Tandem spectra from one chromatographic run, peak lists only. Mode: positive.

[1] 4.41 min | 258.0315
#m/z	rel_int
40.913	1
43.020	1
54.988	2
63.005	1
67.057	1
71.951	2
74.006	1
82.030	1
83.004	2
85.049	1
98.976	100
99.983	2
116.989	1
140.017	1
142.060	1
147.998	1
154.937	2
157.022	2
159.017	2
171.123	1
172.952	1
175.004	1
176.067	1
176.922	1
211.967	1
214.965	1
215.970	2
225.953	1

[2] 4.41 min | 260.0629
#m/z	rel_int
54.987	2
56.965	1
84.046	3
86.096	5
98.978	100
116.991	1
130.052	8
130.940	1
147.083	2
159.006	1

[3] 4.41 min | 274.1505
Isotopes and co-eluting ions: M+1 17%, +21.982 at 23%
#m/z	rel_int
44.051	49
56.973	4
70.063	4
72.958	4
83.000	12
84.046	8
86.063	30
90.056	8
98.976	100
107.974	4
111.010	4
112.010	4
114.057	16
115.089	8
115.987	4
124.050	12
125.073	4
127.066	4
130.047	4
142.062	8
143.080	8
153.083	8
161.095	8
168.093	12
170.028	8
173.072	12
188.009	12
214.103	23

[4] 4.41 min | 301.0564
#m/z	rel_int
56.969	14
67.980	7
72.962	14
81.043	7
83.975	7
84.958	14
86.095	21
97.997	7
98.976	35
110.975	7
124.047	14
130.944	14
138.860	7
140.042	21
142.062	7
152.042	14
153.026	21
154.937	7
156.015	7
168.087	7
170.057	100
176.952	7
178.042	7
179.058	7
183.973	7
188.067	14
192.002	7
241.004	35

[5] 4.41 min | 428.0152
#m/z	rel_int
55.064	14
66.985	14
86.103	14
87.054	14
98.976	14
153.031	28
170.059	28
188.000	14
190.011	14
197.114	14
210.012	14
213.096	14
214.961	14
248.047	14
256.987	28
270.019	100
279.213	14
285.796	14
286.053	14
297.947	14
301.160	14
301.785	14
314.975	14
316.046	14
346.009	91
368.033	28
387.056	28
428.014	28

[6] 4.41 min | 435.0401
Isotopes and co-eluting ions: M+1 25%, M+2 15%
#m/z	rel_int
78.979	33
169.147	67
171.109	33
199.017	33
218.142	33
242.074	33
246.006	33
247.085	33
253.095	33
268.912	33
270.012	67
271.955	33
281.027	33
285.975	33
288.020	100
290.008	33
303.136	33
304.003	67
304.143	33
314.918	67
316.029	33
325.363	67
334.293	33
343.123	33
356.919	67
375.079	67
391.112	100
417.091	67

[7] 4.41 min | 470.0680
#m/z	rel_int
46.067	20
53.930	20
149.978	20
173.030	20
211.150	20
214.957	20
242.081	20
252.063	40
297.964	20
304.055	20
312.074	20
321.093	40
325.018	20
328.056	100
330.039	20
332.041	20
334.831	20
339.025	20
341.285	20
346.069	20
354.684	40
356.940	20
367.931	20
368.980	20
377.025	20
379.885	20
410.055	40
470.068	80

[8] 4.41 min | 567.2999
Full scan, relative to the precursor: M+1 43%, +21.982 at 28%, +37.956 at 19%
#m/z	rel_int
136.079	50
137.834	25
192.893	25
207.122	25
212.129	25
228.138	50
235.119	50
264.878	25
271.172	50
285.082	25
292.139	50
299.185	25
303.110	25
321.159	25
328.048	25
333.166	25
349.166	75
354.168	25
363.191	25
391.201	25
404.236	50
410.055	25
417.226	50
434.262	100
462.258	100
470.199	50
507.140	50
567.307	50

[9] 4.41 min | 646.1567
#m/z	rel_int
113.924	11
132.108	11
140.983	11
142.865	11
210.764	11
261.915	11
272.839	11
295.886	11
299.173	11
349.169	11
428.023	11
434.271	11
438.204	11
480.001	11
487.990	11
499.997	11
535.400	11
542.008	33
542.221	11
585.979	11
586.112	11
588.107	11
602.022	11
605.057	11
614.660	11
615.490	11
616.076	11
646.161	100

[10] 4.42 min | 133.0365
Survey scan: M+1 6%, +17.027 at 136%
#m/z	rel_int
40.027	10
41.041	56
42.043	20
43.056	20
43.919	4
44.051	89
44.982	54
45.990	10
46.996	5
48.954	4
53.045	10
55.057	4
56.052	5
57.061	10
58.066	10
58.996	20
61.012	100
68.031	10
69.069	25
70.074	48
70.998	25
72.005	34
73.050	5
74.993	15
77.010	5
85.012	20
86.100	25
87.104	84

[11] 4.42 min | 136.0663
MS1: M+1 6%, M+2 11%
#m/z	rel_int
40.027	3
42.905	3
43.019	3
44.050	3
45.915	3
46.060	3
53.996	3
55.031	3
58.063	3
60.992	3
62.020	3
65.012	7
67.036	7
70.075	3
72.005	3
77.015	3
82.028	3
83.102	3
87.105	3
90.117	10
91.052	3
92.028	7
93.058	10
94.043	27
97.985	3
109.014	10
119.037	100
136.066	35

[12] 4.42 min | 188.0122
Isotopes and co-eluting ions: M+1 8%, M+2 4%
#m/z	rel_int
54.983	8
56.967	17
58.067	17
72.081	63
79.985	8
81.998	41
84.082	17
85.999	8
86.961	17
87.909	8
88.020	8
91.055	33
93.996	8
95.974	8
98.964	17
100.080	17
102.929	8
103.928	25
114.095	25
115.058	33
117.068	17
118.068	100
142.070	25
143.075	33
144.085	25
146.068	25
146.925	17
170.066	17

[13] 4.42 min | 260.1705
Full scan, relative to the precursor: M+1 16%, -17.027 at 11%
#m/z	rel_int
54.988	1
56.969	1
82.007	1
84.046	3
85.034	1
86.098	3
98.976	100
101.075	1
116.989	1
130.050	7
147.082	2
159.003	1
256.971	1

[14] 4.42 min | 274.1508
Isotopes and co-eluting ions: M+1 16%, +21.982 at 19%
#m/z	rel_int
44.053	36
54.987	7
56.983	7
71.957	7
77.999	7
81.047	7
81.997	7
83.000	36
86.096	44
90.056	22
97.066	7
97.995	7
98.976	100
100.012	7
101.953	7
108.048	7
111.007	15
116.919	7
124.053	49
129.999	15
142.062	15
143.089	15
153.078	15
168.091	36
170.057	15
188.009	15
192.021	15
214.101	46

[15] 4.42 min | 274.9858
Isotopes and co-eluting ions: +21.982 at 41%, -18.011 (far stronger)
#m/z	rel_int
44.054	8
54.009	8
56.966	16
60.959	8
84.028	8
86.099	16
98.976	100
102.971	23
110.982	8
124.064	8
127.966	8
129.028	8
142.001	8
146.024	8
154.041	8
155.028	16
169.098	23
172.946	8
173.933	8
174.046	16
180.043	8
192.914	8
196.943	8
206.029	8
214.088	8
214.963	23
215.103	8
256.960	16

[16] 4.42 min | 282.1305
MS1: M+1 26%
#m/z	rel_int
54.987	1
69.037	1
74.053	1
81.988	1
86.102	1
87.033	1
91.018	1
94.026	1
98.978	42
99.081	1
100.084	1
103.028	1
104.115	1
112.997	1
116.986	3
124.044	1
132.108	3
133.056	3
134.078	1
135.055	1
136.061	1
150.083	100
156.987	3
176.006	3
188.011	3
199.986	3
217.994	3
240.993	15

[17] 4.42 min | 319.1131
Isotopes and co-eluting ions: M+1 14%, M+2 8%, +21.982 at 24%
#m/z	rel_int
44.049	13
56.966	19
57.973	6
82.000	13
82.986	6
83.980	13
85.996	13
86.103	6
98.979	19
99.981	13
100.970	6
102.954	31
109.994	13
112.005	13
114.062	13
115.987	13
118.957	6
119.958	6
142.000	13
144.021	13
150.081	25
161.097	13
170.061	13
181.042	13
188.013	100
206.021	25
214.963	19
319.109	13

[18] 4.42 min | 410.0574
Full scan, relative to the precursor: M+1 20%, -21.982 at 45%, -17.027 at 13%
#m/z	rel_int
57.070	2
86.102	9
99.868	2
118.939	2
122.010	2
132.116	2
156.092	2
158.937	2
179.045	2
199.207	2
199.962	4
204.037	2
214.961	13
218.861	2
224.253	2
236.935	2
237.283	2
238.003	4
246.059	2
247.041	2
252.065	11
282.043	4
286.036	4
327.031	4
328.048	100
346.048	9
369.110	4
410.055	6

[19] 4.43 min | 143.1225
#m/z	rel_int
43.036	29
53.921	33
54.990	29
55.958	33
56.966	29
57.983	29
60.965	33
63.047	29
67.009	29
68.984	29
70.064	29
70.881	29
74.874	29
75.875	29
80.045	29
80.872	29
82.870	29
82.999	100
83.896	29
85.002	29
89.956	29
90.985	29
93.125	29
95.028	29
97.995	33
101.953	33
111.006	67
113.003	33

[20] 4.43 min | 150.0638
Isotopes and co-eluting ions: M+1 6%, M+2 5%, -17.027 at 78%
#m/z	rel_int
44.981	4
45.987	2
56.050	73
58.995	2
61.012	100
74.024	7
84.046	3
85.032	1
87.029	6
102.056	3
104.054	3
133.035	1

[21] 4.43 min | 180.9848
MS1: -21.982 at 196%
#m/z	rel_int
54.987	7
71.952	4
98.978	100

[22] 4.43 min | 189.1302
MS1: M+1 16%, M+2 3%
#m/z	rel_int
44.051	17
54.987	7
62.978	2
70.066	8
71.955	7
72.083	6
86.098	36
98.979	100
106.970	5
118.088	2
132.106	2

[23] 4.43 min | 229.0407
#m/z	rel_int
56.966	73
69.072	18
70.069	28
71.955	9
79.032	9
79.984	9
81.072	9
81.998	100
83.073	9
83.978	9
84.083	9
84.937	9
85.991	9
86.098	46
86.961	46
87.904	9
94.000	18
98.960	18
103.926	46
109.991	28
112.009	18
116.077	18
118.949	37
124.011	18
142.006	28
146.922	46
158.964	18
170.053	18

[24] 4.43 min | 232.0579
#m/z	rel_int
43.061	2
44.948	2
54.984	2
56.051	2
57.035	2
60.083	10
61.010	10
71.055	2
82.000	2
83.002	7
85.030	100
85.889	2
86.100	2
87.029	5
91.057	2
93.976	2
98.981	2
100.987	2
103.928	2
104.057	5
111.006	7
112.025	2
113.008	5
126.043	2
139.034	5
144.101	5
149.005	5
186.179	7

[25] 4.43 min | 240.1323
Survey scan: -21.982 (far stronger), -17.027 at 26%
#m/z	rel_int
41.918	11
45.035	23
56.968	11
70.066	23
73.030	11
85.034	23
89.037	11
95.052	11
96.863	11
98.978	100
99.984	23
104.100	11
117.056	11
118.066	23
122.027	11
124.050	11
126.971	11
132.082	34
137.091	11
138.955	23
139.957	23
141.028	11
145.064	11
160.078	23
178.094	34
198.985	34
222.124	46
240.134	23

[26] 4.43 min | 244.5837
#m/z	rel_int
56.966	24
58.983	12
67.983	48
72.938	12
80.053	12
81.998	12
82.999	12
83.980	12
98.979	36
100.112	12
101.011	24
102.971	100
111.009	24
112.007	12
112.960	12
114.035	12
117.873	12
118.937	12
125.029	24
129.952	12
135.918	12
142.036	36
143.957	12
147.010	24
157.999	24
162.117	24
176.039	24
186.030	24

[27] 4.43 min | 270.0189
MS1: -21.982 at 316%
#m/z	rel_int
56.967	34
79.982	12
82.000	50
83.976	12
84.962	12
86.098	12
93.997	12
98.979	31
100.973	12
102.954	53
103.926	19
109.995	12
112.013	12
115.987	12
118.949	25
119.957	12
120.088	6
120.941	6
124.050	6
125.051	6
128.966	6
142.003	50
144.021	19
146.922	12
156.968	19
170.051	25
188.015	100
206.023	19

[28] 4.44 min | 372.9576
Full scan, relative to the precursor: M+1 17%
#m/z	rel_int
41.965	15
60.896	15
74.937	15
98.979	76
100.094	15
129.946	15
132.076	15
133.103	15
154.934	15
196.982	30
214.070	15
214.963	94
218.958	30
222.026	15
226.014	30
228.913	15
232.954	15
244.026	76
256.973	100
270.063	30
270.918	30
272.006	30
274.990	15
281.326	15
284.873	15
312.933	30
313.065	30
332.041	45

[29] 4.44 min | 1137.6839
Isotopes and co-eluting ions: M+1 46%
#m/z	rel_int
150.043	7
152.995	7
213.930	7
214.963	15
215.860	7
220.076	7
308.077	7
325.109	7
326.736	7
347.883	7
371.728	7
380.655	7
386.404	7
406.293	7
458.771	7
495.104	7
499.610	7
502.968	7
507.748	7
521.565	7
552.888	7
666.067	7
676.711	7
697.450	7
734.225	7
856.391	15
1106.662	15
1137.700	100

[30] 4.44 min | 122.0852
#m/z	rel_int
41.038	11
42.014	10
43.991	10
44.956	10
50.908	10
56.051	100
57.034	45
62.934	10
66.888	10
69.035	10
71.896	10
72.991	10
74.067	10
74.958	10
77.044	10
79.979	10
80.935	10
85.110	10
86.081	10
87.072	10
92.921	10
94.943	10
100.021	10
103.054	11
104.955	10
108.048	10
108.906	10
115.037	10

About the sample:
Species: Homo sapiens
Instrument: ABI Sciex 6600 TripleTOF
Study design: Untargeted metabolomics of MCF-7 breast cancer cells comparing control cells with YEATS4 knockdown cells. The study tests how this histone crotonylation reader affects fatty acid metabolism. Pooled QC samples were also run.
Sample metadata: material: breast cancer cells; strain: MCF-7; genotype: wild type; chromatography: Reversed phase; ACQUITY UPLC BEH Amide (100 x 2.1mm,1.7um)
Study: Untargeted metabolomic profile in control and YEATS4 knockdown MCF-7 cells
